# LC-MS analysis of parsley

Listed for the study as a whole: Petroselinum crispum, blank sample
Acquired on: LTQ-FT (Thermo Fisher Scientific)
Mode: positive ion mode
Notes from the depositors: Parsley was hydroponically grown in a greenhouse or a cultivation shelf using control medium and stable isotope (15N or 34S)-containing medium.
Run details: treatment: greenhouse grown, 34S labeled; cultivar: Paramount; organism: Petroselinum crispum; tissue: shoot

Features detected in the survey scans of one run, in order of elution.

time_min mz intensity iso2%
102.13 685.2811 3.5e4 -
102.13 664.4238 2.8e4 91
102.16 667.4068 4.4e4 -
102.19 780.5310 6.9e4 -
102.19 702.4817 3.9e4 -
102.22 708.5136 3.5e4 -
102.25 783.4690 8.7e4 -
102.25 778.4833 2.3e4 -
102.28 799.4436 5.7e4 -
102.28 581.6398 4.3e4 -
102.28 650.0734 3.7e4 -
102.28 745.5116 2.9e4 -
102.28 480.4887 2.7e4 -
102.28 736.7392 2.5e4 -
102.31 124.0764 2.6e4 -
102.34 635.3874 1.0e5 -
102.34 641.2789 9.1e4 14
102.34 641.2605 3.8e4 -
102.34 752.4501 3.5e4 -
102.34 581.6309 3.4e4 -
102.34 641.3151 2.8e4 -
102.34 531.3035 2.8e4 -
102.34 750.5263 2.3e4 -
102.37 603.3436 8.8e4 -
102.37 124.0765 3.2e4 -
102.37 526.2290 2.9e4 -
102.37 480.4735 2.5e4 -
102.37 441.2526 2.4e4 -
102.40 624.3632 3.6e4 -
102.40 581.6165 2.9e4 -
102.40 620.4057 2.7e4 -
102.40 581.6018 2.5e4 -
102.40 650.0239 2.5e4 -
102.40 650.0385 2.4e4 -
102.40 687.4134 2.3e4 -
102.43 617.4231 2.3e4 -
102.46 650.0468 2.4e4 -
102.49 618.4309 2.9e4 -
102.52 401.2847 5.5e4 -
102.52 526.2443 4.3e4 -
102.52 650.0636 3.6e4 -
102.52 613.9488 3.3e4 -
102.52 690.6897 3.0e4 -
102.52 552.5556 2.6e4 -
102.52 577.3097 2.5e4 -
102.52 418.2875 2.2e4 -
102.52 442.0440 2.2e4 -
102.54 708.4231 7.2e4 -
102.54 480.4814 3.4e4 -
102.54 553.2967 3.1e4 -
102.54 796.5236 2.9e4 -
102.57 590.3423 2.9e4 -
102.57 1381.3397 2.5e4 -
102.60 577.3592 6.6e4 -
102.60 526.2527 3.3e4 -
102.60 650.0723 3.1e4 -
102.60 613.9561 2.6e4 -
102.60 480.4928 2.4e4 -
102.63 597.2548 9.3e4 16
102.63 581.2819 5.5e4 10
102.63 581.6281 4.7e4 -
102.63 597.2389 4.5e4 -
102.63 650.0527 4.3e4 -
102.63 632.4065 4.1e4 -
102.63 581.2665 4.0e4 -
102.63 487.2766 3.6e4 -
102.63 613.9407 3.4e4 -
102.63 559.3167 3.4e4 -
102.63 629.3704 3.3e4 -
102.63 643.3858 3.2e4 -
102.63 617.3701 3.1e4 -
102.63 690.6804 2.9e4 -
102.63 552.5476 2.8e4 -
102.63 115.2708 2.8e4 -
102.66 736.7226 3.0e4 -
102.66 470.2657 2.6e4 -
102.70 607.2569 9.3e4 -
102.73 733.4526 4.9e4 -
102.73 736.7326 2.5e4 -
102.73 352.3216 2.5e4 -
102.76 866.5450 8.0e4 23
102.76 749.4259 4.6e4 -
102.76 602.4350 3.3e4 -
102.76 665.3979 2.9e4 -
102.79 480.4850 2.4e4 -
102.79 970.6155 2.4e4 -
102.79 613.9428 2.4e4 -
102.81 778.5128 4.4e4 -
102.84 561.3445 5.8e4 -
102.84 533.2896 4.8e4 -
102.84 581.6089 4.2e4 -
102.84 535.3104 3.8e4 -
102.84 526.2208 3.7e4 -
102.84 650.0321 3.6e4 -
102.84 613.9204 3.1e4 -
102.84 426.2405 2.9e4 -
102.84 736.6995 2.7e4 -
102.84 690.6563 2.7e4 -
102.84 552.5301 2.3e4 -
102.84 942.5724 2.3e4 -
